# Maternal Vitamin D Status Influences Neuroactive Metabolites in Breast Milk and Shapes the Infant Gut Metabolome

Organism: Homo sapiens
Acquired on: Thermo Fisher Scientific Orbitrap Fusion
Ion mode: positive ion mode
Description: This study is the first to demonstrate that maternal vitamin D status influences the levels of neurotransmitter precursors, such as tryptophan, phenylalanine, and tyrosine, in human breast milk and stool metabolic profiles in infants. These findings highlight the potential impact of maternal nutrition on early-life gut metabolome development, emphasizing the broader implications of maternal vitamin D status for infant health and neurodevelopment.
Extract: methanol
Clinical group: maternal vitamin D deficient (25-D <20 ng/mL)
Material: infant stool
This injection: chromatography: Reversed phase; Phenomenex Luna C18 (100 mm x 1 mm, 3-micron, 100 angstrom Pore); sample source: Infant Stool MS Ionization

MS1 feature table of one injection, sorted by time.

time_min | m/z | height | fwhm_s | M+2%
2.99 | 184.0492 | 4.7e4 | 8 | -
2.99 | 203.0316 | 3.0e4 | 9 | -
2.99 | 601.6875 | 2.5e4 | 10 | -
2.99 | 351.1136 | 2.4e4 | 8 | -
2.99 | 353.1023 | 1.6e4 | 8 | -
3.00 | 382.0553 | 1.1e5 | 8 | -
3.00 | 293.1230 | 4.6e4 | 6 | -
3.00 | 546.1234 | 2.6e4 | 7 | -
3.00 | 192.0867 | 2.2e4 | 10 | -
3.01 | 165.0758 | 4.4e4 | 8 | -
3.01 | 348.1177 | 2.1e4 | 7 | -
3.01 | 490.1841 | 1.9e4 | 10 | -
3.01 | 549.1317 | 1.5e4 | 5 | -
3.02 | 266.0834 | 1.2e5 | 7 | -
3.02 | 367.0913 | 3.5e4 | 10 | -
3.02 | 182.1023 | 3.2e4 | 9 | -
3.02 | 172.0604 | 2.2e4 | 9 | -
3.02 | 166.0387 | 1.8e4 | 8 | -
3.02 | 233.0506 | 1.7e4 | 11 | -
3.02 | 210.1336 | 1.7e4 | 9 | -
3.02 | 249.0281 | 1.6e4 | 12 | -
3.02 | 241.1546 | 1.5e4 | 31 | -
3.02 | 260.0215 | 1.5e4 | 10 | -
3.03 | 263.9926 | 9.1e4 | 9 | -
3.03 | 609.1708 | 7.4e4 | 9 | -
3.03 | 601.1856 | 5.9e4 | 8 | -
3.03 | 160.0969 | 5.5e4 | 14 | -
3.03 | 178.0533 | 5.4e4 | 8 | -
3.03 | 177.0870 | 5.4e4 | 8 | -
3.03 | 608.6680 | 5.1e4 | 9 | -
3.03 | 160.0427 | 4.4e4 | 8 | -
3.03 | 351.1261 | 3.9e4 | 7 | -
3.03 | 267.0008 | 3.0e4 | 11 | -
3.03 | 315.0934 | 2.0e4 | 6 | -
3.03 | 234.0972 | 1.8e4 | 13 | -
3.03 | 217.9872 | 1.7e4 | 11 | -
3.03 | 242.0110 | 1.7e4 | 10 | -
3.03 | 387.0591 | 1.5e4 | 8 | -
3.04 | 148.0968 | 8.1e4 | 8 | -
3.04 | 371.3286 | 7.4e4 | 40 | -
